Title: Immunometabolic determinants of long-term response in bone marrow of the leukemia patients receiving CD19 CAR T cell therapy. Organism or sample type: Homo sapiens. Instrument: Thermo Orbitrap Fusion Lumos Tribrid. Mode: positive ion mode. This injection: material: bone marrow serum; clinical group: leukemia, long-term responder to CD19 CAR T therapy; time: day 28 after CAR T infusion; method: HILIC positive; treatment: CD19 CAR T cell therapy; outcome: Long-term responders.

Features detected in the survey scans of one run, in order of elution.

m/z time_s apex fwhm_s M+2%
116.0661 252 4.2e5 22 -
502.2933 252 2.2e5 9 -
633.3985 253 3.1e5 16 -
496.2972 253 2.7e5 3 -
547.3581 253 2.4e5 10 -
158.1538 253 2.4e5 4 -
229.1305 253 3.4e5 18 -
130.0609 253 2.1e5 4 -
98.9840 253 1.9e5 3 -
109.0761 254 2.0e5 3 -
709.3235 255 3.5e5 27 -
113.7584 255 2.2e5 4 -
327.0504 255 8.9e5 20 -
178.2892 256 1.4e6 5 -
112.7694 256 4.3e5 17 -
637.4297 256 3.6e5 24 -
568.3388 256 2.6e5 3 -
191.1541 256 2.2e5 9 -
349.0325 256 3.0e5 12 -
289.0470 258 1.2e6 22 -
249.1071 258 7.0e5 18 -
115.3863 259 3.8e5 17 -
274.2743 259 2.2e5 8 -
228.1221 259 1.4e6 21 -
178.2874 259 1.3e6 3 -
635.4137 259 2.1e5 16 -
394.3525 259 1.8e5 3 -
424.3631 260 2.0e5 4 -
114.0760 260 1.7e6 5 -
172.1193 260 2.5e5 10 -
251.1082 261 5.5e5 13 -
482.4049 261 2.5e5 7 -
203.1835 261 8.2e5 12 -
496.2968 261 3.0e5 4 -
138.0522 261 2.0e5 3 -
83.0603 262 1.8e6 13 -
399.1623 262 3.9e5 14 -
137.0704 262 2.2e5 9 -
268.9982 263 2.2e5 4 -
114.0908 263 5.8e5 2 -
371.1671 263 2.7e5 7 -
499.3849 263 2.3e5 12 -
112.0506 264 1.2e6 5 -
125.0709 265 1.3e6 33 -
129.0658 265 1.1e6 6 -
178.2897 265 8.1e5 5 -
142.0862 265 6.8e5 17 -
101.1073 265 4.0e5 5 -
154.0723 265 2.5e5 9 -
175.0017 265 2.0e5 13 -
315.1339 265 1.9e5 15 -
286.1035 266 1.1e6 11 -
761.5870 266 2.3e5 20 -
112.0505 266 1.5e6 3 -
137.0574 266 4.1e5 10 -
119.0352 266 3.7e5 10 -
264.1463 266 2.9e5 8 -
236.9712 267 1.9e5 8 -
154.0611 267 1.3e6 10 -
110.0349 268 6.2e5 10 -
786.5996 268 2.8e5 24 -
148.0604 268 2.4e5 24 -
205.1335 269 2.2e5 45 -
125.0709 270 1.3e6 5 -
261.1310 270 2.3e5 7 -
108.0556 270 9.1e5 11 -
139.0499 270 4.1e5 12 -
186.9946 270 2.9e5 4 -
129.0658 271 1.2e6 5 -
104.9923 271 5.2e5 3 -
165.1134 271 5.2e5 44 -
137.0594 271 2.3e5 9 -
156.1383 271 2.2e5 34 -
380.2286 271 1.8e5 7 -
81.0447 271 8.3e5 17 -
178.2874 271 8.2e5 2 -
88.0756 271 7.0e5 17 -
147.0553 271 3.7e5 38 -
130.0652 272 2.4e5 16 -
116.1069 273 1.0e6 8 -
149.0710 273 2.1e5 22 -
774.5639 273 2.7e5 11 -
114.0913 274 1.1e6 16 -
232.9982 274 2.3e5 26 -
247.0883 274 1.8e5 41 -
128.1069 274 3.5e5 42 -
336.3262 274 3.0e5 9 -
126.0913 274 2.4e5 49 -
250.0253 274 2.0e5 41 -
97.0760 275 8.6e5 43 -
664.4572 275 2.1e5 30 -
198.0622 275 1.8e5 17 -
338.1577 276 2.6e5 30 -
446.1808 276 2.1e5 47 -
210.9931 277 2.0e6 40 -
266.1387 277 1.1e6 43 -
285.0945 277 8.5e5 38 -
209.1536 277 4.3e5 43 -
579.2568 277 3.1e5 22 -
258.2064 277 2.8e5 43 -
